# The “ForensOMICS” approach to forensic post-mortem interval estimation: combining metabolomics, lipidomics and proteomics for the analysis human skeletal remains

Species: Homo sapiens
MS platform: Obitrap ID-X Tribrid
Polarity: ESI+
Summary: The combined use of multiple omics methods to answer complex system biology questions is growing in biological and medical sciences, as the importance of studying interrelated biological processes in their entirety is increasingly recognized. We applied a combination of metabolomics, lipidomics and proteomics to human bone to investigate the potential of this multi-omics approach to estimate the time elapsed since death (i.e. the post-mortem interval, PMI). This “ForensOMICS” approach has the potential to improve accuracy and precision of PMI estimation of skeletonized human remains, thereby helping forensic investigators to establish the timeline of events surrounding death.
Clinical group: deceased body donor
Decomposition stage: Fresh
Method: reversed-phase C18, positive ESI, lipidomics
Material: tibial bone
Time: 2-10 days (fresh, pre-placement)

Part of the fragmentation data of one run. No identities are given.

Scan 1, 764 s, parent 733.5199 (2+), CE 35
{"ms2": [[133.0861,100],[173.4598,61],[177.1124,44],[221.1387,31],[313.3112,15],[1140.8225,14],[309.1912,13],[199.1256,13],[1228.8743,11],[357.3378,11],[1184.8523,10],[725.0073,9],[1185.8539,9],[397.2449,8],[1141.8160,8],[265.1652,8],[725.5055,7],[1136.6964,7]]}

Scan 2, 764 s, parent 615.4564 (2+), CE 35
{"ms2": [[133.0861,100],[177.1124,38],[173.4635,28],[147.3577,21],[221.1387,16],[607.4442,14],[117.0912,14],[173.4538,13],[147.3670,10],[147.3471,10],[341.3430,9],[949.7241,9],[199.1261,8],[147.3766,8],[667.7897,8],[742.9688,7],[957.1147,7],[309.1908,7]]}

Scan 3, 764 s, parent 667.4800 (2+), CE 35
{"ms2": [[133.0860,100],[177.1124,64],[173.4557,33],[221.1387,24],[313.3107,20],[357.3379,20],[173.4652,20],[659.4688,17],[916.5682,13],[265.1647,13],[1097.7949,12],[1052.7638,12],[229.6520,10],[960.6005,10],[243.1512,9],[199.1258,9],[1141.8149,9],[1053.7682,8]]}

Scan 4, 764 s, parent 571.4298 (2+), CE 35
{"ms2": [[133.0860,100],[177.1124,49],[173.4631,35],[221.1386,26],[173.4539,15],[341.3417,14],[784.4919,13],[554.4359,13],[199.1258,12],[428.2623,12],[117.0911,12],[591.3625,12],[740.4645,11],[696.4401,11],[860.6677,11],[679.4127,11],[265.1654,10],[723.4431,10]]}

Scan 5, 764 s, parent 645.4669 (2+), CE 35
{"ms2": [[133.0861,100],[177.1124,45],[173.4622,44],[221.1388,20],[229.6521,13],[117.0909,12],[199.1255,12],[357.3376,10],[313.3104,10],[811.4955,9],[309.1910,9],[353.2190,8],[1008.7445,8],[155.0990,7],[134.0895,7],[327.2007,7],[723.4357,7],[460.2868,7]]}

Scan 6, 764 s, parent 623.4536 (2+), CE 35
{"ms2": [[133.0860,100],[173.4566,60],[177.1124,46],[313.3111,19],[199.1257,18],[221.1385,18],[173.4661,18],[1008.7447,16],[357.3383,14],[124.0806,11],[117.0910,10],[309.1905,9],[243.1528,9],[1053.7727,9],[784.4881,9],[353.2188,8],[1096.7906,8],[872.5405,8]]}

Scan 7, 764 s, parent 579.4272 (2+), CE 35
{"ms2": [[133.0860,100],[177.1124,45],[221.1388,26],[173.4640,23],[173.4544,18],[147.3604,16],[199.1258,16],[117.0910,14],[828.5177,14],[357.3376,14],[635.3867,12],[353.2187,12],[155.0994,11],[283.1761,10],[397.2437,10],[147.3504,10],[920.6929,9],[243.1519,9]]}

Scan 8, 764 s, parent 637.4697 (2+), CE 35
{"ms2": [[133.0861,100],[173.4567,87],[177.1124,73],[221.1389,38],[117.0911,23],[173.4659,18],[385.3686,17],[199.1258,15],[740.4691,15],[916.5648,12],[265.1655,12],[341.3424,12],[628.9544,12],[1037.7833,11],[767.4698,10],[353.2192,10],[494.3030,10],[447.4093,9]]}

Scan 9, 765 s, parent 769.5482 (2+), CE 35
{"ms2": [[133.0860,100],[173.4578,89],[177.1124,58],[221.1388,27],[341.3426,15],[131.0706,10],[385.3690,10],[1344.9434,8],[468.1474,8],[1212.8843,8],[878.4937,8],[155.0994,7],[378.3322,7],[353.2186,7],[1087.6775,7],[154.3681,7],[274.1997,6],[161.1171,6]]}

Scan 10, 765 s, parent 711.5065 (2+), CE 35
{"ms2": [[133.0860,100],[177.1124,61],[173.4552,30],[221.1386,26],[173.4648,21],[313.3109,18],[353.2188,16],[265.1654,16],[357.3372,13],[199.1257,13],[711.5089,12],[1140.8208,11],[916.5703,9],[1097.7928,8],[131.0704,8],[309.1916,7],[828.5200,7],[283.1755,7]]}

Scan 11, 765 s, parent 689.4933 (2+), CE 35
{"ms2": [[133.0860,100],[173.4573,87],[177.1124,53],[221.1387,23],[173.4666,11],[858.5005,11],[313.3116,10],[199.1255,10],[1004.6266,9],[916.5640,9],[960.6014,8],[1141.8169,8],[134.0892,8],[221.6397,8],[1097.7939,8],[872.5387,8],[1140.8253,7],[175.0970,7]]}

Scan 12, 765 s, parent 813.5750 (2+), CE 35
{"ms2": [[177.1123,100],[173.4566,90],[221.1386,39],[265.1647,32],[813.5764,31],[341.3430,28],[199.1257,25],[173.4658,24],[805.5687,23],[243.1516,18],[1004.6244,17],[385.3680,17],[1433.0144,16],[914.2131,15],[1193.1981,15],[1345.9476,15],[1076.8145,15],[966.8502,14]]}

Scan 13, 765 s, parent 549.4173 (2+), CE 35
{"ms2": [[133.0860,100],[177.1123,58],[173.4595,52],[221.1386,24],[147.3589,24],[547.3357,16],[199.1259,15],[147.3484,14],[406.2486,14],[591.3578,13],[904.6914,12],[341.3427,11],[147.3688,9],[635.3842,9],[907.5694,9],[353.2193,9],[147.3401,9],[740.4674,9]]}

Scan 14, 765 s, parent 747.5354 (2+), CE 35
{"ms2": [[133.0860,100],[173.4607,75],[177.1124,46],[221.1387,23],[341.3421,12],[265.1654,9],[385.3688,9],[828.5172,9],[175.0970,8],[309.1915,8],[199.1254,8],[960.5971,8],[1213.8833,7],[397.2443,6],[131.0706,6],[134.0895,6],[573.4274,6],[159.1012,6]]}

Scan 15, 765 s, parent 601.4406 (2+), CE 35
{"ms2": [[133.0860,100],[173.4635,85],[177.1123,52],[173.4539,40],[221.1387,24],[117.0912,15],[313.3100,15],[740.4704,15],[357.3377,11],[229.6538,11],[222.2451,11],[480.8008,10],[353.2187,10],[855.5145,10],[208.7050,9],[319.4774,8],[180.4488,8],[171.2927,8]]}

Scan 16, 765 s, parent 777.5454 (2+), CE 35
{"ms2": [[133.0860,100],[177.1123,50],[173.4605,35],[221.1386,18],[147.3594,16],[357.3376,16],[313.3099,14],[769.5377,12],[353.2188,10],[134.0894,9],[309.1912,9],[265.1650,9],[1272.9036,9],[131.0704,9],[199.1257,9],[147.3488,8],[1184.8467,7],[1181.7391,7]]}

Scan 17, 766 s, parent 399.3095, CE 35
{"ms2": [[399.3092,100],[296.2954,17],[111.0443,10],[147.0651,7],[71.0856,6],[136.0705,6],[298.8405,6],[219.0493,6],[69.9281,5]]}

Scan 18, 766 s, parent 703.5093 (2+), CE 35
{"ms2": [[133.0860,100],[177.1124,50],[173.4572,45],[221.1388,26],[199.1255,14],[385.3693,14],[131.0705,9],[784.4933,9],[341.3415,9],[265.1653,9],[155.0994,8],[1080.7971,8],[397.2447,8],[916.5690,8],[243.1516,7],[811.4943,7],[173.4666,7],[175.0967,7]]}

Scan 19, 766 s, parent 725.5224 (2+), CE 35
{"ms2": [[133.0861,100],[177.1124,61],[173.4602,49],[221.1389,26],[385.3692,15],[725.5233,14],[341.3427,14],[199.1256,14],[175.0970,10],[1169.8518,10],[717.5131,9],[265.1652,9],[353.2172,9],[397.2452,9],[855.5199,9],[131.0704,8],[1168.8529,8],[960.5940,7]]}

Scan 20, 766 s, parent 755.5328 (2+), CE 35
{"ms2": [[133.0860,100],[177.1124,55],[221.1385,28],[755.5307,28],[173.4631,22],[313.3103,18],[147.3558,15],[199.1257,12],[747.5207,12],[357.3374,11],[309.1916,11],[175.0968,10],[131.0703,10],[1228.8762,10],[1272.8950,9],[1229.8696,9],[872.5408,8],[265.1649,8]]}

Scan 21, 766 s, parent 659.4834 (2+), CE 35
{"ms2": [[133.0861,100],[173.4593,58],[177.1124,50],[221.1388,34],[784.4907,17],[341.3432,16],[117.0911,16],[353.2186,13],[265.1646,12],[992.7539,12],[199.1260,12],[243.1525,11],[828.5165,10],[385.3690,9],[872.5463,9],[283.1760,9],[642.4876,8],[309.1907,8]]}

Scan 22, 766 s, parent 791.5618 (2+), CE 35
{"ms2": [[133.0860,100],[177.1124,55],[173.4627,32],[791.5699,25],[221.1388,23],[341.3429,17],[309.1917,12],[199.1253,10],[385.3688,10],[283.1757,10],[173.4535,9],[916.5721,8],[1345.9614,8],[1257.9078,8],[397.2447,8],[783.5475,7],[161.1174,7],[251.6662,7]]}

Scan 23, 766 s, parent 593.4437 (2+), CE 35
{"ms2": [[133.0861,100],[177.1124,53],[173.4579,32],[221.1388,27],[147.3587,15],[199.1254,14],[341.3424,14],[635.3845,12],[117.0910,11],[353.2181,10],[992.7456,10],[591.3596,10],[385.3701,9],[767.4709,8],[904.6908,8],[131.0706,8],[741.4673,8],[948.7239,7]]}

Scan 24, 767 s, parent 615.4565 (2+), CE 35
{"ms2": [[133.0861,100],[173.4563,89],[177.1124,42],[173.4660,32],[221.1390,20],[199.1261,17],[472.2908,16],[341.3427,13],[555.8582,12],[117.0910,11],[439.2066,11],[219.0667,10],[556.8729,10],[196.7518,9],[149.6741,8],[129.1382,8],[135.9841,8],[134.4205,8]]}

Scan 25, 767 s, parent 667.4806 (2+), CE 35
{"ms2": [[173.4604,100],[133.0861,63],[177.1124,36],[221.1388,23],[313.3112,17],[265.1649,11],[309.1914,10],[844.7036,9],[357.3353,9],[872.5414,9],[276.1239,9],[350.9383,9],[243.1515,8],[286.7018,8],[1008.7518,8],[400.8405,8],[241.0727,8],[199.1251,8]]}

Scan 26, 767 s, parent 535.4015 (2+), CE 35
{"ms2": [[133.0861,100],[173.4605,96],[177.1125,56],[221.1389,29],[199.1257,26],[406.2500,21],[635.3870,18],[313.3112,14],[591.3563,10],[876.6616,10],[134.0894,9],[740.4628,9],[231.1120,9],[433.4499,9],[309.1918,9],[220.7746,8],[241.1180,8],[544.3548,8]]}

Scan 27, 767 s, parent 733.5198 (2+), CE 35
{"ms2": [[173.4638,100],[133.0860,85],[173.4542,65],[177.1124,46],[221.1389,22],[1179.8809,14],[1237.5082,14],[475.1694,13],[234.5576,11],[286.4847,11],[202.0810,11],[295.5155,10],[218.4545,10],[205.8075,10],[175.7310,9],[173.5673,9],[177.2223,9],[134.0893,8]]}

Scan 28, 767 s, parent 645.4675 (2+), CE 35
{"ms2": [[133.0861,100],[177.1125,47],[173.4642,26],[221.1389,25],[173.4545,20],[313.3107,15],[117.0910,15],[357.3374,14],[199.1253,12],[916.5689,10],[828.5200,10],[131.0704,9],[283.1755,9],[960.5989,9],[524.8287,9],[740.4683,8],[964.7169,8],[1008.7343,8]]}

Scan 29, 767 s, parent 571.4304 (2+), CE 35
{"ms2": [[133.0860,100],[177.1124,53],[173.4576,45],[221.1385,21],[428.2627,20],[353.2178,14],[117.0911,13],[155.0995,11],[341.3429,10],[371.2296,10],[635.3903,9],[173.4669,9],[372.2331,8],[385.3689,8],[503.3099,8],[547.3330,8],[265.1660,8],[146.0938,7]]}

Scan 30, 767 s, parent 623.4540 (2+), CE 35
{"ms2": [[133.0860,100],[177.1124,57],[221.1387,29],[173.4565,29],[199.1258,18],[313.3114,14],[357.3370,13],[117.0910,12],[309.1912,11],[784.4907,10],[828.5148,10],[175.0967,9],[243.1516,9],[173.4656,9],[872.5444,8],[920.6908,8],[740.4601,8],[964.7155,8]]}

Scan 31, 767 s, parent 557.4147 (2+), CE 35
{"ms2": [[133.0860,100],[177.1125,59],[173.4631,39],[199.1259,23],[221.1387,18],[173.4538,16],[371.2294,16],[372.2326,14],[357.3372,12],[313.3108,11],[283.1753,10],[117.0909,10],[921.6925,10],[696.4363,9],[723.4424,9],[131.0705,8],[175.0974,8],[636.3915,7]]}

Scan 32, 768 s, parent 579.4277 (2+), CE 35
{"ms2": [[133.0860,100],[177.1123,42],[173.4605,33],[221.1388,26],[199.1255,16],[147.3613,13],[117.0910,11],[313.3102,10],[784.4912,10],[243.1522,9],[696.4372,9],[353.2187,8],[265.1645,7],[964.7144,7],[876.6606,7],[147.3416,7],[147.3520,7],[723.4345,7]]}

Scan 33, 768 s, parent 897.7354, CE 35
{"ms2": [[897.7418,100],[560.9948,17],[754.6446,17],[642.0014,16],[557.1286,16],[475.3929,16],[461.3925,15],[257.1277,14],[596.5394,14],[389.1285,14],[332.0509,14],[168.2126,11],[93.8995,8],[94.9629,6]]}

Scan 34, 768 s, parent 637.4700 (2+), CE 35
{"ms2": [[133.0861,100],[173.4626,52],[177.1123,40],[221.1386,25],[341.3428,18],[117.0911,18],[243.1520,14],[173.4532,13],[309.1918,10],[784.4903,10],[767.4661,9],[265.1647,9],[385.3701,9],[629.4592,9],[679.4139,9],[353.2186,8],[155.0991,8],[229.6519,8]]}

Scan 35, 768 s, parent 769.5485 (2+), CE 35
{"ms2": [[133.0860,100],[177.1123,48],[173.4634,38],[221.1387,26],[769.5475,18],[173.4538,17],[199.1253,16],[341.3427,15],[309.1922,12],[265.1656,12],[761.5360,11],[353.2186,11],[131.0705,11],[1048.6510,10],[175.0969,9],[243.1520,9],[761.0306,8],[1125.8226,7]]}

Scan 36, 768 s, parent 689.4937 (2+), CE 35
{"ms2": [[133.0861,100],[173.4581,86],[177.1124,37],[221.1390,21],[313.3101,13],[1140.8097,11],[199.1255,11],[357.3380,11],[175.0969,10],[784.4935,10],[265.1653,10],[1092.6837,8],[1004.6187,7],[241.7405,7],[134.0895,7],[229.6519,7],[243.1509,7],[380.1375,6]]}

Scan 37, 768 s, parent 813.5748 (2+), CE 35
{"ms2": [[173.4598,100],[177.1124,86],[813.5718,48],[221.1391,46],[147.3548,37],[805.5623,33],[147.3646,32],[341.3430,28],[199.1260,28],[805.0587,23],[1345.9576,22],[1300.9159,22],[309.1908,21],[175.0964,21],[265.1653,20],[1213.8817,20],[1053.5364,16],[385.3703,16]]}

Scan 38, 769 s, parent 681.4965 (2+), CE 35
{"ms2": [[133.0861,100],[173.4569,79],[177.1125,52],[221.1387,28],[199.1259,18],[341.3420,15],[173.4660,15],[265.1650,12],[385.3709,12],[496.2715,12],[828.5168,11],[664.4587,11],[1036.7777,10],[808.6472,10],[872.5360,9],[916.5704,9],[948.7247,9],[1012.7681,9]]}

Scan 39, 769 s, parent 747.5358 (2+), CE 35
{"ms2": [[133.0860,100],[173.4573,88],[177.1124,58],[221.1389,32],[341.3417,23],[199.1262,19],[739.5275,15],[747.5442,15],[155.0995,14],[353.2170,13],[385.3693,12],[1168.8496,12],[243.1510,12],[1345.9490,11],[739.0234,11],[1092.6594,10],[397.2457,10],[1242.4729,9]]}

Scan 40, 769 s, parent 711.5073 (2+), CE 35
{"ms2": [[173.4613,100],[133.0861,81],[177.1124,47],[221.1388,26],[243.1513,13],[357.3374,12],[313.3109,12],[1141.8279,12],[711.5081,11],[1096.7896,10],[354.8783,9],[134.0896,9],[960.6010,9],[283.1748,8],[652.5731,8],[801.9764,7],[534.7211,7],[353.2179,7]]}

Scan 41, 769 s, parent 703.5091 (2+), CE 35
{"ms2": [[133.0860,100],[173.4625,51],[177.1124,35],[221.1387,23],[173.4531,14],[341.3422,10],[385.3703,10],[199.1252,9],[703.5100,7],[1168.8506,7],[309.1908,7],[207.6383,7],[812.4833,7],[134.0895,6],[251.6646,6],[182.7864,6],[622.9725,6],[229.6520,6]]}

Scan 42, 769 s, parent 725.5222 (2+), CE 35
{"ms2": [[133.0860,100],[173.4571,69],[177.1123,56],[221.1387,44],[341.3421,22],[385.3686,16],[725.5150,16],[199.1254,15],[243.1519,14],[872.5413,13],[353.2189,13],[1256.9056,12],[916.5729,12],[265.1655,11],[1168.8431,11],[828.5201,11],[961.5982,10],[717.5127,10]]}

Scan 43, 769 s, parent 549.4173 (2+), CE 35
{"ms2": [[173.4575,100],[133.0860,86],[177.1124,48],[221.1389,35],[406.2499,21],[199.1256,19],[243.1518,13],[173.4667,13],[341.3424,12],[117.0910,12],[265.1643,11],[591.3595,11],[635.3876,11],[679.4117,10],[636.3911,9],[353.2177,9],[155.0989,9],[1054.3011,8]]}

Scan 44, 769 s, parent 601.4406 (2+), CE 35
{"ms2": [[133.0860,100],[173.4598,63],[177.1123,37],[221.1388,27],[313.3100,16],[117.0910,15],[199.1254,14],[357.3372,10],[265.1651,9],[397.2431,7],[592.9272,7],[1008.7377,7],[635.3907,7],[353.2182,6],[593.4296,6],[175.0971,6],[811.4841,6],[920.6868,6]]}

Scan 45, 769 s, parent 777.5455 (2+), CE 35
{"ms2": [[133.0860,100],[177.1123,44],[173.4562,32],[221.1388,31],[313.3115,22],[147.3528,20],[147.3635,17],[134.0891,12],[173.4655,12],[1140.8196,11],[131.0704,10],[199.1252,9],[243.1522,9],[175.0969,8],[357.3369,8],[147.3430,8],[1317.9380,7],[642.7589,7]]}

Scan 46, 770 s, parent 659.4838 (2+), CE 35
{"ms2": [[133.0861,100],[177.1124,60],[173.4552,49],[221.1387,37],[173.4650,32],[117.0910,15],[199.1251,15],[341.3431,13],[265.1648,13],[175.0969,12],[650.9708,12],[1248.1581,12],[740.4588,12],[1080.7898,11],[916.5634,11],[784.4911,10],[1124.8223,10],[960.5956,10]]}

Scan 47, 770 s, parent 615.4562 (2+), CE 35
{"ms2": [[133.0860,100],[173.4585,71],[177.1124,66],[221.1387,42],[341.3424,17],[385.3694,17],[199.1256,17],[117.0910,15],[353.2178,14],[740.4690,14],[1037.7808,13],[723.4389,13],[679.4143,12],[828.5154,12],[309.1903,12],[598.4630,11],[283.1760,10],[949.7201,10]]}

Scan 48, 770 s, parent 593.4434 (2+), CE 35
{"ms2": [[133.0860,100],[173.4634,93],[173.4538,39],[177.1124,37],[221.1390,19],[117.0910,16],[723.4360,12],[199.1257,12],[341.3424,11],[981.8068,11],[491.1785,10],[262.8438,10],[131.0704,9],[652.4135,9],[263.0255,9],[840.3358,9],[493.5125,9],[339.5151,9]]}

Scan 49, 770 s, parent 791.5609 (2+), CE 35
{"ms2": [[133.0860,100],[177.1124,55],[173.4605,47],[791.5684,32],[221.1389,28],[147.3594,17],[385.3691,14],[341.3434,12],[1124.8307,11],[1093.6825,11],[353.2183,10],[147.3499,9],[1025.7109,9],[175.0968,8],[199.1259,8],[265.1652,8],[1345.9786,8],[960.5956,7]]}

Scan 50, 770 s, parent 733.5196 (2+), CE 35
{"ms2": [[133.0861,100],[173.4604,82],[177.1123,60],[221.1389,29],[313.3111,17],[353.2185,13],[309.1905,13],[134.0895,13],[357.3377,13],[1141.8274,12],[1004.6217,12],[916.5645,11],[1228.8801,11],[184.0734,10],[725.0021,10],[1273.9034,10],[265.1654,9],[131.0706,9]]}

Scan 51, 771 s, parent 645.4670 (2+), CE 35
{"ms2": [[133.0860,100],[173.4582,64],[177.1124,48],[221.1387,31],[147.3557,25],[117.0912,21],[199.1256,15],[147.3671,15],[147.3471,14],[175.0967,14],[265.1659,14],[1097.8046,13],[313.3102,12],[155.0994,11],[147.3760,11],[737.2368,11],[637.4539,11],[283.1759,10]]}

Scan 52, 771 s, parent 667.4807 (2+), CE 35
{"ms2": [[133.0860,100],[173.4568,96],[177.1122,66],[221.1387,33],[313.3108,23],[173.4657,21],[357.3379,17],[1096.8048,16],[283.1746,14],[309.1942,13],[964.7158,13],[207.6392,12],[199.1261,11],[1125.0923,11],[872.5380,11],[175.0972,10],[196.1474,10],[433.3024,10]]}

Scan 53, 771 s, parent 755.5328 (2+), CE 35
{"ms2": [[173.4580,100],[133.0860,76],[177.1123,39],[221.1389,21],[747.5187,14],[313.3111,13],[1004.6271,13],[755.5310,12],[664.4349,11],[342.4146,10],[351.7498,10],[199.1253,10],[153.2416,9],[264.5284,9],[134.2973,8],[139.9386,7],[150.6335,7]]}

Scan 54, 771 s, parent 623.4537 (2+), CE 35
{"ms2": [[133.0859,100],[173.4594,94],[177.1123,60],[221.1387,21],[313.3102,18],[117.0908,13],[614.9381,11],[920.6874,11],[1053.7738,10],[199.1261,10],[178.8043,9],[255.2619,8],[134.7157,8],[243.1504,8],[434.0137,8],[134.0884,8],[252.6719,8],[459.7543,8]]}

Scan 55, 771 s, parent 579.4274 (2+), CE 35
{"ms2": [[133.0860,100],[177.1124,60],[173.4561,59],[221.1388,25],[173.4653,22],[199.1254,13],[131.0703,12],[117.0910,12],[679.4130,11],[964.7190,11],[1024.7323,11],[729.5568,10],[876.6625,10],[747.9312,9],[660.6218,9],[272.2253,9],[313.3105,9],[514.5669,9]]}

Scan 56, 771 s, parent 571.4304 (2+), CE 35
{"ms2": [[133.0860,100],[173.4599,58],[177.1124,52],[221.1386,26],[147.3542,23],[199.1255,19],[554.4346,19],[341.3420,17],[635.3871,15],[147.3639,13],[904.6980,11],[309.1917,11],[591.3584,11],[948.7125,10],[371.2294,9],[563.4193,9],[547.3307,9],[860.6606,9]]}

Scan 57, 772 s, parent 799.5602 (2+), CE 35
{"ms2": [[173.4590,100],[133.0860,89],[177.1124,37],[221.1386,24],[799.5577,20],[1048.6501,12],[353.2177,11],[313.3112,11],[791.0460,10],[806.9678,8],[357.3369,8],[314.0264,8],[227.8429,8],[672.1476,8],[351.6235,7],[734.8826,7],[281.2845,7],[432.1760,7]]}

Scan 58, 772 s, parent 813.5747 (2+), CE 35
{"ms2": [[177.1124,100],[173.4595,80],[221.1388,58],[199.1255,49],[813.5728,47],[341.3422,40],[805.5641,31],[147.3617,27],[147.3523,23],[385.3694,23],[243.1515,21],[175.0966,20],[1092.6718,20],[1388.9851,20],[265.1642,18],[283.1752,17],[309.1917,16],[147.3418,14]]}

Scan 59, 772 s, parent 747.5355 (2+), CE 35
{"ms2": [[133.0860,100],[173.4603,85],[177.1125,33],[221.1387,25],[353.2179,15],[341.3427,13],[265.1659,10],[1169.8398,10],[747.5460,10],[297.3161,10],[828.5206,8],[199.1257,8],[1014.1164,8],[567.9360,7],[177.1047,7],[134.0895,7],[175.0975,7],[921.7679,7]]}

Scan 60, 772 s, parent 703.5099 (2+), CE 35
{"ms2": [[133.0860,100],[173.4623,80],[177.1124,46],[221.1389,33],[173.4528,16],[916.5759,11],[1124.8270,10],[385.3700,9],[1036.7593,9],[1125.8286,9],[243.6535,9],[1309.0483,8],[1230.2036,8],[265.1657,8],[131.0703,8],[730.5959,8],[1361.9570,8],[333.6666,8]]}
